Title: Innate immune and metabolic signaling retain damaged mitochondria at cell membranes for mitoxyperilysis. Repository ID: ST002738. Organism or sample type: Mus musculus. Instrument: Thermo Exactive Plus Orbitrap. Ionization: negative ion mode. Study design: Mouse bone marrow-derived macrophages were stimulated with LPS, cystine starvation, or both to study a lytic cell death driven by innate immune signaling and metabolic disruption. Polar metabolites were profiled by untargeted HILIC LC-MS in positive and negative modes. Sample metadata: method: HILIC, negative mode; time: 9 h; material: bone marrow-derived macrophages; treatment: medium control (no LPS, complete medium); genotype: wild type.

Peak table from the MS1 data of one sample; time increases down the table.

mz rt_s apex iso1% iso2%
255.822 631 1.5e5 - -
192.049 631 1.4e5 - -
333.092 631 1.3e5 - -
163.840 631 1.2e5 - -
227.067 631 1.1e5 - -
219.087 631 1.1e5 - -
149.061 631 6.6e4 - -
542.338 631 5.8e4 - -
324.200 631 4.4e4 - -
101.061 633 1.7e5 - -
896.593 633 1.3e5 71 -
659.514 633 7.8e4 - -
219.050 633 5.1e4 - -
300.067 635 8.6e4 - -
832.516 635 5.5e4 - -
847.651 638 2.2e5 54 36
74.024 638 2.0e5 - -
228.043 638 1.1e5 - -
893.559 638 9.8e4 - -
167.837 638 8.0e4 - -
819.619 638 7.9e4 73 -
227.202 638 6.5e4 - -
838.564 638 6.0e4 60 -
245.093 638 5.2e4 - -
242.103 638 4.9e4 - -
249.063 640 1.4e6 8 -
810.533 640 4.9e5 54 -
252.088 640 4.8e5 - -
514.307 640 3.2e5 21 30
293.114 640 2.9e5 14 -
871.575 640 2.2e5 51 -
867.544 640 1.8e5 51 -
895.575 640 1.7e5 - -
190.037 640 1.6e5 - -
821.634 640 8.9e4 42 -
157.087 640 8.8e4 - -
806.501 640 8.8e4 - -
196.029 640 7.6e4 - -
124.991 640 6.2e4 - -
245.139 640 4.6e4 - -
